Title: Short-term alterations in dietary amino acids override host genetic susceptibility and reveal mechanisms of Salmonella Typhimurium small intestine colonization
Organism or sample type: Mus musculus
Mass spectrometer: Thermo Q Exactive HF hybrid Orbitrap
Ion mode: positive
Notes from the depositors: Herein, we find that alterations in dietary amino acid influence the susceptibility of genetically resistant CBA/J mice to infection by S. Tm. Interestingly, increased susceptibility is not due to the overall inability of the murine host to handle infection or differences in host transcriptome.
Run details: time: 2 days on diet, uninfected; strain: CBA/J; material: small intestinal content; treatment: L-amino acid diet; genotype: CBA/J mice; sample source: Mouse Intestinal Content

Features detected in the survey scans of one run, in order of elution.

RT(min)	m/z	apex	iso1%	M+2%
10.62	383.7504	8.5e5	40	-
10.63	375.1987	5.2e5	20	-
10.64	617.3240	9.0e5	-	-
10.65	365.2095	1.2e6	32	-
10.65	331.1475	1.6e6	14	-
10.65	480.2932	1.2e6	-	-
10.65	364.2028	9.2e5	39	-
10.65	309.1762	7.8e5	-	-
10.65	305.6748	5.3e5	-	-
10.66	473.7868	6.3e5	-	-
10.66	584.8376	5.9e5	64	-
10.66	156.5927	1.1e6	-	-
10.66	477.7652	6.6e5	-	-
10.67	943.5569	7.6e5	46	13
10.67	483.2733	5.5e5	45	-
10.67	218.1865	1.5e6	-	-
10.67	422.2245	1.4e6	18	-
10.67	272.6819	9.5e5	28	-
10.68	585.8044	1.1e6	-	-
10.69	564.7883	9.9e5	56	-
10.69	674.3781	2.1e6	-	-
10.70	214.6401	7.9e5	-	-
10.71	449.9213	2.1e6	66	-
10.71	674.8796	1.5e6	12	-
10.71	572.3768	1.1e6	-	-
10.71	675.3811	5.8e5	-	-
10.71	313.1750	5.1e5	-	-
10.72	658.3125	6.9e5	73	-
10.72	516.3255	2.0e6	-	-
10.72	445.3133	1.5e6	23	-
10.72	434.2134	2.0e6	18	-
10.72	623.5907	1.5e6	92	-
10.72	831.1184	1.3e6	145	-
10.72	344.7213	9.3e5	34	-
10.72	201.6449	5.2e5	-	-
10.73	146.1653	3.6e6	-	-
10.73	623.8414	2.0e6	41	-
10.73	286.6920	1.1e6	-	-
10.73	564.7278	6.4e5	54	-
10.73	402.2824	6.2e5	23	-
10.74	325.1605	5.6e5	16	-
10.75	534.2520	5.1e5	-	-
10.75	250.1587	5.7e5	-	-
10.76	258.6664	2.0e6	-	-
10.76	364.1727	5.9e5	-	-
10.77	517.3096	1.0e6	21	-
10.78	381.2244	1.9e6	-	-
10.79	259.1584	2.7e6	22	-
10.79	400.2667	9.9e5	20	-
10.79	427.0953	2.4e6	14	10
10.79	498.2853	5.8e5	-	-
10.81	160.1809	8.2e5	-	-
10.81	200.6371	5.7e5	-	-
10.81	374.2762	5.3e5	17	-
10.81	689.2112	9.0e5	29	-
10.81	480.1825	8.2e5	-	-
10.81	505.1764	5.2e5	23	-
10.81	1008.3612	5.1e5	49	18
10.82	667.2291	1.2e6	30	8
10.82	394.1834	5.6e5	15	-
10.85	130.1421	5.7e5	-	-
10.86	72.0808	1.1e6	-	-
10.86	112.1120	3.1e6	-	-
10.87	147.1623	7.5e5	-	-
10.88	493.2930	1.4e6	46	-
10.88	84.0812	6.2e5	-	-
10.89	486.2853	1.7e6	45	6
10.89	327.6820	9.6e5	8	-
10.89	615.7443	9.1e5	-	-
10.90	480.2797	5.2e5	57	-
10.90	370.0737	3.7e6	-	-
10.90	486.7870	7.6e5	-	-
10.90	769.1777	7.0e5	39	-
10.91	769.4283	9.7e5	60	-
10.91	372.2278	6.7e5	51	-
10.91	186.6340	5.2e5	26	-
10.91	615.5437	5.1e5	-	-
10.92	392.7373	7.2e5	37	-
10.92	615.9448	6.6e5	-	-
10.92	769.6791	9.1e5	-	-
10.93	372.2605	2.8e6	19	-
10.93	355.2088	2.2e6	-	-
10.93	415.2158	1.6e6	6	-
10.93	125.9863	6.3e5	-	-
10.93	557.8382	5.2e5	25	-
10.93	617.3825	1.0e6	20	-
10.93	828.4209	6.7e5	-	-
10.94	257.6710	7.8e5	-	-
10.94	297.6716	6.4e5	32	-
10.94	618.0511	5.3e5	-	-
10.94	443.2977	1.5e6	23	-
10.94	463.5395	9.9e5	-	-
10.94	222.1526	8.4e5	29	-
10.95	166.1138	1.9e6	-	-
10.95	357.2188	6.2e5	35	-
10.95	617.7168	8.4e5	-	-
10.96	245.1609	1.3e6	21	-
10.96	492.7717	1.0e6	49	-
10.96	463.2887	8.8e5	11	-
10.96	489.3144	7.8e5	24	-
10.96	237.1578	1.3e6	-	-
10.96	429.2820	1.1e6	-	-
10.97	166.1138	3.6e6	-	-
10.97	494.6231	1.9e6	10	-
10.97	741.4308	1.7e6	78	-
10.97	495.2916	6.9e5	-	-
10.97	438.2083	1.8e6	-	-
10.97	445.2882	5.2e5	22	-
10.98	473.3082	1.7e6	25	4
10.98	514.3349	9.4e5	25	-
10.98	166.1138	3.8e6	15	-
10.98	494.9573	1.5e6	-	-
11.00	331.2200	2.3e6	14	-
11.00	74.0964	2.9e6	-	-
11.02	143.5975	1.0e6	-	-
11.03	147.1686	2.6e6	-	-
11.04	404.2616	1.4e6	18	-
11.04	479.2775	7.8e5	44	-
11.04	202.6345	5.5e5	21	-
11.05	147.1686	2.4e6	-	-
11.05	413.2138	7.4e5	23	-
11.06	152.1107	1.1e6	-	-
11.06	493.2003	8.9e5	-	-
11.06	784.3630	1.4e6	-	-
11.07	173.6262	5.2e5	-	-
11.07	412.2302	2.5e6	17	2
11.07	784.6972	1.7e6	77	-
11.08	374.2510	9.0e5	-	-
11.09	152.1107	1.8e6	12	-
11.09	394.2373	8.3e5	13	-
11.10	619.3772	1.9e6	33	7
11.10	605.3616	1.3e6	-	-
11.10	689.0236	1.2e6	101	-
11.11	125.9862	3.0e6	-	-
11.11	417.2819	2.3e6	20	-
11.11	341.1931	1.1e6	16	-
11.11	376.2553	5.8e5	16	-
11.13	143.9969	1.9e6	-	-
11.14	185.0234	8.9e5	-	-
11.14	90.5262	6.4e5	-	-
11.16	422.7477	6.7e5	42	-
11.18	185.0235	1.6e6	-	-
11.18	90.5262	1.4e6	-	-
11.18	232.9282	1.1e6	-	-
11.18	168.0162	9.9e5	8	-
11.18	344.8754	1.9e6	6	-
11.18	81.5211	9.8e5	-	-
11.18	88.9530	5.2e5	-	-
11.19	90.5262	1.4e6	-	-
11.19	474.8333	9.5e5	9	-
11.19	185.0235	1.7e6	8	-
11.19	129.9812	1.7e6	-	-
11.19	171.0077	8.4e5	-	-
11.20	296.9706	1.2e6	8	-
11.20	129.9792	9.3e5	-	-
11.20	97.9915	6.3e5	-	-
11.20	385.9018	1.6e6	8	-
11.20	509.1655	1.2e6	-	-
11.21	273.9546	1.3e6	-	-
11.21	118.0862	7.4e5	-	-
11.21	596.1707	6.5e5	51	-
11.24	143.9969	3.6e6	-	-
11.27	296.1767	5.6e5	29	-
11.28	429.7376	9.2e5	41	-
11.28	451.2537	1.2e6	44	-
11.29	360.2353	5.8e5	-	-
11.32	398.2147	8.0e5	-	-
11.33	332.2293	2.3e6	14	-
11.36	446.2723	1.1e6	19	-
11.37	223.6399	5.8e5	22	-
11.39	403.2664	7.8e5	-	-
11.40	252.6426	6.0e5	25	-
11.40	125.9863	3.9e6	-	-
11.40	433.2665	7.5e5	45	-
11.41	493.2005	7.9e5	-	-
11.41	474.3036	5.7e5	20	-
11.43	195.6268	5.4e5	19	-
11.43	426.2585	1.1e6	43	-
11.44	390.2460	1.3e6	-	-
11.44	125.9863	3.0e6	-	-
11.44	309.1718	7.3e5	27	-
11.45	74.0965	2.4e6	-	-
11.45	417.2569	8.5e5	17	-
11.46	125.9863	2.7e6	-	-
11.48	362.2397	7.9e5	17	-
11.48	429.2570	5.8e5	36	-
11.50	389.2506	1.1e6	18	-
11.50	460.2878	7.4e5	21	-
11.52	324.1933	7.8e5	40	-
11.55	210.1344	7.9e5	19	-
11.55	577.6167	5.4e5	102	-
11.56	419.2514	5.2e5	-	-
11.56	74.0964	2.6e6	-	-
11.58	601.2941	6.8e5	27	5
11.58	301.1507	6.7e5	27	-
11.62	125.9863	1.4e6	-	-
11.62	118.0862	8.1e5	-	-
11.63	328.1692	6.1e5	31	-
11.64	146.1653	2.5e6	-	-
11.65	74.0964	2.5e6	-	-
11.66	836.3968	7.0e5	118	-
11.67	125.9863	1.2e6	-	-
11.69	146.1653	2.2e6	-	-
11.70	118.0862	8.3e5	-	-
11.71	308.2180	8.5e5	-	-
11.74	652.3266	5.5e5	60	-
11.75	74.0964	2.6e6	-	-
11.77	733.6957	1.5e6	124	-
11.78	118.0862	7.9e5	-	-
11.79	648.8489	1.3e6	63	-
11.81	125.9863	9.8e5	-	-
11.83	118.0862	8.3e5	-	-
11.85	146.1653	1.8e6	-	-
11.87	269.1665	6.9e5	25	-
11.88	74.0964	2.5e6	-	-
11.88	118.0862	8.3e5	-	-
11.88	397.7353	5.1e5	41	-
11.88	633.2714	2.1e6	26	6
11.90	576.3051	5.0e5	-	-
11.90	74.0964	2.4e6	-	-
11.96	336.7168	5.9e5	29	-
11.99	74.0964	2.4e6	-	-
12.00	146.1653	1.3e6	-	-
12.01	125.9863	7.7e5	-	-
12.06	421.2662	5.2e5	42	-
12.10	74.0964	2.5e6	-	-
12.10	162.0762	5.4e5	-	-
12.12	146.1652	1.3e6	-	-
12.14	445.6041	9.8e5	-	-
12.14	667.4010	6.8e5	72	-
12.15	74.0964	2.5e6	-	-
12.16	162.0762	5.3e5	-	-
12.17	445.2698	1.3e6	-	-
12.18	540.3254	1.0e6	25	5
12.18	74.0964	2.5e6	-	-
12.18	146.1653	1.3e6	-	-
12.18	118.0862	8.6e5	-	-
12.19	440.9323	8.8e5	3	-
12.19	270.6663	5.7e5	-	-
12.19	660.8947	5.5e5	43	-
12.20	660.3932	7.9e5	-	-
12.21	440.5981	1.3e6	8	-
12.21	125.9863	6.4e5	-	-
12.22	146.1653	1.1e6	-	-
12.24	146.1653	1.1e6	-	-
12.24	118.0862	8.6e5	-	-
12.27	125.9863	6.1e5	-	-
12.29	162.0762	5.0e5	-	-
12.30	125.9863	5.6e5	-	-
12.33	118.0862	8.5e5	-	-
12.34	146.1653	1.0e6	-	-
12.34	125.9863	5.8e5	-	-
12.34	74.0964	2.6e6	-	-
12.36	125.9863	5.5e5	-	-
12.36	118.0862	9.1e5	-	-
12.37	435.9261	5.6e5	76	-
12.37	918.3293	1.0e6	-	-
12.37	471.2186	8.6e5	-	-
12.39	918.8309	8.6e5	21	-
12.41	118.0862	8.9e5	-	-
12.42	74.0964	2.6e6	-	-
12.44	776.7281	5.8e5	75	-
12.46	146.1653	9.1e5	-	-
12.46	118.0862	8.8e5	-	-
12.49	146.1653	8.2e5	-	-
12.51	74.0964	2.3e6	-	-
12.52	125.9863	5.4e5	-	-
12.54	162.0762	5.4e5	-	-
12.54	118.0862	8.6e5	-	-
12.56	146.1652	8.7e5	-	-
12.58	74.0964	2.5e6	-	-
12.59	337.1716	3.4e6	14	-
12.59	328.1390	6.7e5	17	-
12.59	162.0761	5.9e5	-	-
12.59	318.1296	3.1e6	14	-
12.59	175.1191	5.7e5	-	-
12.60	309.1656	1.7e6	14	-
12.60	1000.3585	1.6e6	15	1
12.61	146.1652	7.8e5	-	-
12.62	999.3558	3.6e6	85	-
12.62	74.0964	2.4e6	-	-
12.62	1000.8599	6.6e5	-	-
12.64	118.0862	9.3e5	-	-
12.65	74.0964	2.5e6	-	-
12.67	74.0964	2.3e6	-	-
12.68	74.0964	2.5e6	-	-
12.69	74.0964	2.4e6	-	-
12.71	118.0861	8.9e5	-	-
12.75	162.0761	5.3e5	-	-
12.76	146.1652	6.3e5	-	-
12.79	146.1652	6.6e5	-	-
12.79	162.0761	5.4e5	-	-
12.80	471.2184	7.8e5	-	-
12.80	278.1234	8.1e5	-	-
12.80	328.1389	7.0e5	18	-
12.81	497.3033	6.4e5	11	-
12.83	118.0861	9.3e5	7	-
12.83	162.0761	5.6e5	-	-
12.83	74.0964	2.5e6	-	-
12.84	74.0964	2.5e6	-	-
12.85	74.0964	2.5e6	-	-
12.87	146.1652	6.0e5	-	-
12.88	162.0761	5.5e5	-	-
12.91	74.0964	2.4e6	-	-
12.94	146.1652	5.7e5	-	-
12.94	162.0761	5.4e5	-	-
12.94	118.0862	9.2e5	-	-
12.95	74.0964	2.4e6	-	-
12.99	328.1390	7.0e5	17	-
12.99	118.0862	9.5e5	-	-
13.01	74.0964	2.4e6	-	-
13.04	74.0964	2.3e6	-	-
13.06	118.0861	9.3e5	-	-
13.08	74.0964	2.3e6	-	-
13.10	74.0964	2.4e6	-	-
13.11	162.0761	5.7e5	-	-
13.11	74.0964	2.3e6	-	-
13.14	74.0964	2.4e6	-	-
13.14	118.0861	9.6e5	-	-
13.14	146.1652	5.1e5	-	-
13.15	74.0964	2.4e6	-	-
13.21	162.0761	5.7e5	-	-
13.21	74.0964	2.3e6	-	-
13.25	74.0964	2.3e6	-	-
13.28	74.0964	2.4e6	-	-
13.28	162.0761	5.6e5	-	-
13.29	175.1191	7.5e5	7	-
13.32	162.0761	5.6e5	-	-
13.35	74.0964	2.4e6	-	-
13.36	74.0964	2.3e6	-	-
13.40	74.0963	2.2e6	-	-
13.41	74.0963	2.4e6	-	-
13.41	118.0861	9.4e5	-	-
13.42	74.0964	2.3e6	-	-
13.42	162.0761	6.1e5	-	-
13.48	74.0964	2.3e6	-	-
13.50	74.0964	2.3e6	-	-
13.50	118.0861	9.4e5	-	-
13.50	162.0761	5.8e5	9	-
13.55	118.0862	9.3e5	-	-
13.55	74.0964	2.3e6	-	-
13.56	118.0861	9.6e5	-	-
13.57	118.0861	9.3e5	-	-
13.62	118.0861	9.5e5	-	-
13.62	162.0761	5.8e5	-	-
13.64	74.0964	2.2e6	-	-
13.65	118.0861	9.3e5	-	-
13.67	74.0964	2.3e6	-	-
13.70	118.0861	9.8e5	-	-
13.71	162.0761	5.8e5	-	-
13.71	74.0964	2.3e6	-	-
13.72	74.0964	2.2e6	-	-
13.75	74.0964	2.2e6	-	-
13.76	74.0964	2.3e6	-	-
13.80	74.0964	2.2e6	-	-
13.81	74.0964	2.3e6	-	-
13.81	162.0761	5.7e5	-	-
13.83	118.0862	8.9e5	-	-
13.84	74.0964	2.3e6	-	-
13.84	118.0861	9.4e5	-	-
13.88	118.0862	9.4e5	-	-
13.90	74.0964	2.2e6	-	-
13.90	162.0761	5.7e5	-	-
13.92	74.0964	2.3e6	-	-
13.93	162.0761	5.8e5	-	-
13.93	118.0862	9.4e5	-	-
13.94	74.0964	2.1e6	-	-
13.96	74.0964	2.2e6	-	-
14.04	118.0862	9.2e5	-	-
14.04	162.0762	5.7e5	-	-
14.04	74.0964	2.2e6	-	-
14.07	118.0862	8.9e5	-	-
14.07	162.0761	5.7e5	-	-
14.07	118.0862	8.9e5	-	-
14.09	74.0964	2.1e6	-	-
14.10	118.0861	8.9e5	-	-
14.10	74.0964	2.2e6	-	-
14.10	118.0862	8.6e5	-	-
14.12	162.0761	5.5e5	-	-
14.15	118.0862	9.3e5	-	-
14.15	162.0761	5.5e5	-	-
14.18	74.0964	2.1e6	-	-
14.20	162.0761	5.6e5	-	-
14.21	74.0964	2.1e6	-	-
14.22	74.0964	2.0e6	-	-
14.22	162.0761	5.4e5	-	-
14.24	74.0964	2.2e6	-	-
14.25	118.0862	9.3e5	-	-
14.27	74.0964	2.2e6	-	-
14.28	74.0964	2.1e6	-	-
14.29	74.0964	2.1e6	-	-
14.29	162.0761	5.6e5	-	-
14.30	74.0964	2.2e6	-	-
14.31	74.0964	2.2e6	-	-
14.35	162.0761	5.7e5	-	-
14.37	118.0862	9.0e5	-	-
14.40	74.0964	2.1e6	-	-
14.40	162.0761	5.5e5	-	-
14.41	118.0862	8.8e5	-	-
14.43	74.0964	2.2e6	-	-
